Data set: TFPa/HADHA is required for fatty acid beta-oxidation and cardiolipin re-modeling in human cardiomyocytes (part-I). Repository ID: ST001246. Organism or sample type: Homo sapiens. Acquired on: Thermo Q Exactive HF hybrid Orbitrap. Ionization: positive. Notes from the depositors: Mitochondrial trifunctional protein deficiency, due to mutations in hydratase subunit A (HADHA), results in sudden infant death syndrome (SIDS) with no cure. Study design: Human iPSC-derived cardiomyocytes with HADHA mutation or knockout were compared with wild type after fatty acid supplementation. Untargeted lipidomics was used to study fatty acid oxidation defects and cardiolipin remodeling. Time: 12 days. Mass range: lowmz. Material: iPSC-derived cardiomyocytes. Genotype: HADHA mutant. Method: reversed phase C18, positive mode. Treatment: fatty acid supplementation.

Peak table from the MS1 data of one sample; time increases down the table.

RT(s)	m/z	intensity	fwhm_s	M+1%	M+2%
44	430.2581	1.7e6	2	-	-
44	385.2004	1.6e6	2	-	-
44	860.4205	7.5e5	1	54	-
44	316.2842	5.5e5	1	-	-
44	865.3755	4.4e5	2	57	-
44	888.4514	4.1e5	1	-	-
44	272.2582	2.8e5	2	-	-
45	396.3106	1.2e6	1	32	-
45	440.3370	8.3e5	1	37	-
45	334.2949	3.4e5	2	-	-
45	330.0728	3.0e5	12	-	-
45	530.3465	2.8e5	2	-	-
45	431.2326	2.5e5	2	-	-
45	467.1823	2.2e5	2	-	-
45	231.1588	2.2e5	2	-	-
45	214.0799	6.1e5	5	-	-
45	214.1017	5.4e5	7	-	-
45	144.9821	3.4e5	81	-	-
46	149.0233	3.1e6	4	-	-
46	214.0993	3.5e5	6	-	-
46	192.0242	3.4e5	17	-	-
46	163.1327	2.6e6	6	-	-
46	178.0085	2.6e5	17	-	-
47	630.0706	2.7e5	14	-	-
47	331.2167	6.7e5	5	-	-
48	414.3212	1.7e6	3	25	-
49	860.4209	3.7e5	5	60	-
51	233.1117	2.8e5	10	-	-
51	396.3106	2.2e6	3	22	3
51	156.1130	7.2e5	20	-	-
52	440.3367	1.8e6	4	26	5
52	214.0799	6.2e5	4	-	-
53	334.2948	3.4e5	3	19	-
53	298.2739	4.2e5	4	19	-
54	149.0233	3.1e6	10	-	-
54	464.3368	1.2e6	3	26	6
54	468.3082	2.6e5	3	24	-
54	163.1327	2.5e6	8	-	-
55	329.1536	2.9e5	2	29	-
56	396.3106	2.5e6	4	26	5
56	304.2998	3.2e5	3	32	-
57	502.3159	2.4e6	3	30	6
57	457.2581	1.2e6	3	30	5
57	474.2847	8.8e5	3	27	-
57	446.3260	6.3e5	3	41	-
57	316.2268	5.9e5	3	23	-
57	344.2582	4.5e5	3	24	-
58	163.1327	2.6e6	4	-	-
58	166.0974	4.5e5	69	-	-
58	294.2062	2.0e6	3	18	-
58	322.2374	7.5e5	3	19	-
58	221.1171	5.0e5	2	-	-
58	124.0869	4.7e5	22	-	-
58	364.2843	2.9e5	2	-	-
59	149.0233	2.8e6	3	-	-
60	355.1904	2.2e5	2	-	-
60	422.3734	1.1e6	3	28	3
60	372.2166	2.5e5	2	-	-
61	466.3525	1.5e6	3	37	6
61	214.0990	5.2e5	5	-	-
61	494.3238	4.0e5	4	28	-
62	544.3396	8.9e5	3	31	-
62	214.0799	6.3e5	25	-	-
62	267.1720	2.1e5	2	-	-
62	149.0233	3.1e6	4	-	-
63	520.3395	5.6e5	3	23	-
63	316.3208	5.0e5	3	20	-
63	502.2924	5.9e5	3	31	-
64	156.1131	6.7e5	2	-	-
64	846.4421	2.6e5	5	47	9
64	318.3001	1.1e6	3	21	-
64	152.0472	4.2e5	45	-	-
64	874.4734	2.2e5	4	46	-
64	851.3973	2.2e5	3	55	-
64	194.1174	4.7e5	162	-	-
65	358.2009	6.0e5	2	26	-
65	313.1431	6.7e5	2	17	-
66	141.0003	2.1e6	10	-	-
66	448.3412	3.6e5	3	26	-
67	307.2166	3.8e5	2	19	-
67	371.2489	3.5e5	2	33	-
67	268.1936	2.7e6	3	-	-
67	184.0994	5.6e5	3	15	-
67	185.1073	2.5e5	3	-	-
67	198.1766	2.3e5	32	-	-
67	446.3259	2.2e5	3	-	-
68	466.2925	7.3e5	3	24	-
68	316.3207	5.1e5	3	21	-
68	129.1021	4.4e5	52	6	-
68	520.3392	3.7e5	3	28	-
68	472.3420	3.8e5	3	32	-
69	284.2945	1.3e6	3	17	-
69	214.0738	2.6e5	49	-	-
70	214.1009	5.6e5	12	-	-
70	466.3524	4.1e5	3	35	-
70	298.3467	3.5e5	3	19	-
70	572.3346	2.7e5	3	32	-
71	386.3261	1.4e6	2	26	-
71	846.4416	2.1e5	4	-	-
72	530.2875	5.0e5	2	30	-
72	149.0232	3.1e6	3	-	-
72	247.2266	6.4e5	2	-	-
72	264.2530	2.6e5	2	-	-
73	214.1011	5.5e5	9	-	-
73	371.1979	3.1e5	2	11	-
73	492.3679	2.5e5	4	32	-
73	510.2563	8.0e5	3	24	-
73	156.1130	7.4e5	10	-	-
74	488.2744	1.7e6	3	26	-
74	418.3523	6.0e5	3	27	-
74	395.2765	5.5e5	3	25	-
74	449.1849	3.8e5	3	20	-
74	340.2302	3.5e5	2	-	-
74	518.3212	2.8e5	3	28	-
74	390.3211	2.4e5	3	14	-
74	468.3681	3.3e5	3	-	-
74	332.3309	3.1e5	3	-	-
77	474.3575	9.3e5	2	31	-
78	412.3419	4.5e5	4	21	-
79	141.0003	2.0e6	15	-	-
79	327.1522	3.4e5	3	-	-
80	324.2869	3.9e5	2	-	-
80	302.3051	1.4e6	3	21	-
80	478.3212	6.8e5	2	35	-
80	468.3681	5.4e5	4	37	-
80	285.1611	4.8e5	2	18	-
81	576.2798	3.1e5	3	36	35
81	198.1766	2.3e5	19	-	-
82	518.3213	3.1e6	3	28	5
82	124.0823	4.6e5	3	-	-
82	124.0869	4.1e5	12	-	-
83	131.1627	4.9e5	2	-	-
83	418.3523	3.0e5	2	23	-
83	544.3371	2.6e5	3	35	-
83	395.2766	3.8e5	2	-	-
83	332.3309	1.1e6	3	24	-
83	330.3365	5.3e5	3	21	-
83	454.2926	4.5e5	3	24	-
85	480.3082	2.4e5	2	19	-
89	375.3213	3.3e5	3	30	-
89	284.2944	2.6e5	3	-	-
90	403.2320	2.6e5	2	14	-
90	228.2321	2.3e5	3	-	-
90	544.3371	4.8e5	3	29	-
92	163.1327	2.7e6	26	-	-
92	360.2530	4.8e5	3	26	-
92	304.2480	2.6e5	2	-	-
92	601.3344	2.3e5	3	29	-
92	480.3089	6.7e5	3	26	-
92	532.3371	2.6e5	3	27	-
93	480.3446	2.2e6	3	29	4
94	293.2473	2.2e5	3	-	-
95	330.2426	5.3e5	3	22	-
95	286.3103	5.1e5	4	20	-
96	214.0799	6.5e5	10	-	-
96	375.3213	4.2e5	3	22	-
96	438.2975	2.6e6	3	20	4
96	482.3602	8.6e5	3	30	-
96	460.2802	4.4e5	3	-	-
96	402.3577	3.5e5	3	14	-
96	482.2619	3.2e5	3	23	-
97	304.2998	3.6e5	3	-	-
98	538.3505	2.2e5	3	31	-
99	476.3732	2.0e6	3	31	7
99	470.3839	3.9e5	4	36	-
100	214.0799	5.9e5	2	-	-
100	214.1013	5.5e5	5	-	-
100	131.1627	5.6e5	4	-	-
100	450.3574	1.1e6	3	34	6
100	326.3779	7.8e5	2	22	-
101	127.5862	6.4e5	3	-	-
101	127.5893	4.1e5	2	-	-
101	414.3575	4.0e5	3	27	-
101	156.1131	8.1e5	17	-	-
101	590.2955	5.1e5	3	30	28
101	124.0870	3.9e5	97	-	-
101	600.3243	2.8e5	3	27	-
102	506.3606	3.8e5	4	34	-
102	346.2396	3.1e5	3	-	-
103	331.2168	2.5e5	2	-	-
103	156.1131	7.7e5	9	-	-
105	508.3758	6.7e5	3	23	-
106	464.3134	1.3e6	3	22	5
106	486.2952	2.8e5	4	29	-
108	414.3575	8.1e5	3	22	-
108	163.1327	2.7e6	15	-	-
108	198.1766	2.5e5	22	-	-
108	600.4679	2.5e5	2	28	-
109	556.4415	2.9e5	3	31	-
109	512.4154	3.8e5	2	34	-
110	468.3892	4.1e5	2	21	-
111	452.3732	1.5e6	3	29	5
111	336.3106	3.1e5	2	28	-
111	380.3366	3.0e5	3	-	-
111	424.3629	2.9e5	3	37	-
114	214.0990	5.3e5	5	-	-
115	524.3708	2.8e6	3	29	5
116	401.2660	3.1e6	3	25	4
116	529.3569	5.7e5	2	33	-
116	379.2841	2.6e5	2	-	-
117	426.3575	1.9e6	3	26	4
117	424.3419	2.7e5	3	23	-
117	417.2399	2.7e5	3	27	-
117	480.1568	3.3e5	2	38	21
117	463.1305	3.1e5	3	38	22
117	508.1882	2.6e5	2	38	-
118	163.1327	2.9e6	8	-	-
118	141.0003	2.5e6	33	-	-
118	214.1015	8.3e5	13	-	-
118	259.1472	3.5e5	11	-	-
119	228.1960	2.7e5	4	-	-
119	403.3528	2.7e5	3	26	-
119	156.1131	7.8e5	5	-	-
120	377.2660	4.4e5	3	23	-
120	166.0975	4.4e5	165	-	-
120	135.0837	2.1e5	22	-	-
120	426.3575	1.9e6	3	29	-
121	401.2660	8.4e5	3	30	-
123	360.3621	4.2e5	3	26	-
123	300.2894	5.6e5	2	19	-
124	403.3527	2.3e5	3	-	-
125	214.0799	7.1e5	23	-	-
125	604.3115	5.5e5	3	29	26
125	131.0901	4.3e5	3	-	-
125	152.0472	4.0e5	128	-	-
125	131.0933	2.9e5	3	-	-
125	452.3732	2.7e5	3	25	-
126	156.1131	7.3e5	7	11	-
126	358.3678	1.8e6	3	20	-
126	526.4303	2.7e5	5	-	-
127	478.3889	7.8e5	3	32	-
127	228.1959	2.3e5	4	-	-
128	144.9821	2.5e5	55	-	-
128	504.3057	7.9e5	3	26	-
128	526.2878	4.9e5	3	30	-
128	438.3786	3.7e5	5	-	-
130	548.3005	1.8e6	5	35	7
130	531.2739	1.7e6	4	34	7
130	618.3787	9.5e5	4	46	-
130	576.3320	7.4e5	4	39	12
130	632.3943	2.8e5	4	51	-
131	214.0736	2.7e5	18	-	-
132	314.3415	5.4e5	2	23	-
133	403.3527	4.0e5	3	29	-
133	200.1644	3.6e5	3	-	-
133	550.3867	5.9e5	4	27	-
133	526.4312	3.4e5	3	29	-
133	326.3052	3.1e5	4	30	-
134	482.4050	6.3e5	3	23	-
134	438.3787	9.3e5	3	25	-
134	156.1131	8.1e5	5	-	-
135	394.3526	8.3e5	3	27	-
135	410.2622	1.2e6	3	30	3
136	387.2792	8.3e5	3	24	-
136	350.3263	6.4e5	3	20	-
136	256.2633	4.3e5	3	18	-
136	312.3624	3.6e5	3	22	-
136	403.2819	3.4e5	3	24	-
137	269.2262	3.1e5	2	22	-
137	135.0837	2.2e5	13	-	-
140	454.3890	2.0e6	3	31	6
140	424.2632	1.0e6	3	34	-
140	452.2947	3.7e5	3	41	-
140	214.0739	3.1e5	27	-	-
141	508.3760	5.5e5	3	24	-
142	269.2262	1.8e6	2	21	-
142	286.2290	1.6e6	3	18	-
142	156.1131	8.2e5	15	-	-
142	430.3890	5.4e5	3	22	-
144	353.2661	6.8e5	3	22	-
146	510.3915	4.1e5	3	33	-
146	488.3108	6.0e5	3	22	-
146	510.2928	3.3e5	3	27	-
147	466.3290	2.8e6	3	21	5
147	681.3429	1.8e6	3	-	-
147	710.3943	1.1e6	3	33	-
147	700.3137	8.4e5	2	38	-
147	697.3623	5.7e5	2	-	-
147	752.4400	3.8e5	3	43	-
147	675.2607	2.9e5	3	35	-
147	170.5874	2.8e5	3	-	-
147	696.3511	2.8e5	2	-	-
147	282.2791	2.6e5	4	29	-
147	717.2454	2.5e5	3	44	30
148	430.2746	7.1e5	4	27	-
148	163.5797	5.9e5	3	-	-
148	163.5842	3.9e5	3	-	-
148	972.4796	3.4e5	2	118	-
148	1044.5908	2.6e5	2	-	-
148	696.3798	2.3e5	3	-	-
148	159.3233	2.3e5	3	-	-
148	986.4952	2.3e5	2	144	-
149	347.2480	2.2e5	2	-	-
151	538.3865	5.3e5	4	24	-
152	135.0836	2.2e5	3	-	-
152	331.2840	8.8e5	3	23	-
152	348.3107	6.0e5	3	28	-
152	313.2734	2.6e5	3	26	-
153	683.5433	8.7e5	3	37	15
153	415.2363	3.2e5	3	23	-
153	369.2400	4.1e5	4	18	-
153	483.2240	2.1e5	3	-	-
154	156.1131	8.7e5	5	-	-
155	429.2973	1.0e6	3	23	6
155	403.2817	2.3e5	3	-	-
155	379.2817	7.4e5	3	-	-
155	129.1022	4.9e5	67	-	-
158	163.1328	2.7e6	7	-	-
158	356.3523	2.8e5	3	30	-
159	419.2766	3.7e5	4	20	-
160	496.4207	2.1e5	3	29	-
161	135.0838	2.2e5	6	-	-
161	163.1328	2.9e6	7	-	-
161	429.2975	2.9e5	3	22	-
162	347.2481	2.5e5	4	34	-
162	174.1277	2.6e5	4	-	-
163	379.2818	1.5e6	3	-	-
163	308.2948	3.9e5	3	20	-
164	520.3684	4.8e5	3	42	-
164	135.0837	2.3e5	3	-	-
164	457.3497	2.2e5	3	31	-
167	266.1725	2.2e5	3	-	-
167	473.4312	2.8e6	3	31	5
167	430.3638	2.1e6	3	28	-
167	250.1777	2.0e6	3	16	-
167	244.1907	1.6e6	3	16	-
167	227.2117	1.3e6	3	15	-
167	487.4468	1.1e6	3	31	-
167	208.1696	8.5e5	3	11	-
167	211.1694	7.6e5	3	11	-
167	209.1536	7.1e5	3	-	-
167	193.1587	6.8e5	3	15	-
167	424.2821	5.7e5	3	22	-
167	459.4155	5.4e5	3	23	-
167	445.3740	4.3e5	3	34	-
167	173.1324	3.8e5	3	-	-
167	175.1481	3.4e5	3	-	-
167	191.1429	3.3e5	3	-	-
167	286.2376	2.8e5	3	-	-
169	554.1760	1.3e6	3	48	30
169	371.1010	3.7e5	3	28	-
169	198.1766	2.3e5	15	-	-
170	379.2819	3.2e5	3	-	-
170	384.3834	2.8e5	2	-	-
171	367.2815	1.7e6	3	22	2
171	156.1131	9.0e5	20	-	-
171	214.1017	7.2e5	43	11	-
172	387.2791	3.3e5	2	29	-
173	214.0737	3.4e5	9	-	-
175	164.9299	2.1e5	24	-	-
175	518.3686	1.2e6	3	33	-
175	523.3239	5.4e5	3	30	-
175	546.4000	4.3e5	3	36	-
176	473.4312	2.8e6	2	30	5
176	250.1776	1.7e6	2	14	-
176	487.4468	1.2e6	2	30	-
176	424.2822	4.1e5	2	-	-
176	445.3993	2.7e5	2	-	-
176	181.1586	2.7e5	2	-	-
176	163.1479	2.4e5	3	-	-
176	173.1323	2.4e5	2	-	-
176	198.1766	2.3e5	4	-	-
177	270.2426	2.8e6	3	19	-
177	430.3637	1.7e6	3	33	-
177	227.2117	8.2e5	2	15	-
177	211.1693	7.4e5	2	12	-
177	193.1587	6.9e5	2	13	-
177	209.1536	5.5e5	2	-	-
177	208.1696	5.4e5	3	-	-
177	459.4154	5.3e5	2	36	-
177	221.1749	4.4e5	2	-	-
177	328.3208	4.3e5	3	-	-
177	445.3739	4.3e5	2	25	-
177	266.1725	4.0e5	2	-	-
177	310.3103	3.8e5	2	-	-
177	175.1481	3.6e5	2	-	-
177	444.3793	3.6e5	3	-	-
177	286.2376	2.2e5	3	-	-
177	383.2558	4.0e5	4	20	-
178	156.1131	1.0e6	6	-	-
178	552.4021	3.8e5	3	30	-
178	429.2522	2.7e5	3	-	-
178	345.2998	3.2e6	2	20	-
178	362.3264	2.4e6	2	18	-
178	711.5746	1.2e6	3	41	13
178	327.2893	7.2e5	2	20	-
178	435.2692	4.1e5	2	31	-
180	456.4048	4.8e5	3	31	-
181	325.2202	8.9e5	138	-	-
181	337.2713	5.2e5	2	-	-
181	494.1727	3.3e5	2	42	-
181	464.3160	2.4e5	5	44	-
182	667.4784	3.2e5	2	-	-
182	510.4363	2.2e5	2	-	-
182	340.3938	2.8e5	3	-	-
182	395.2766	5.3e5	3	17	-
182	645.4657	2.5e5	2	72	-
183	302.1443	1.4e6	8	12	-
183	339.2868	1.1e6	2	24	-
183	466.4098	3.2e5	2	-	-
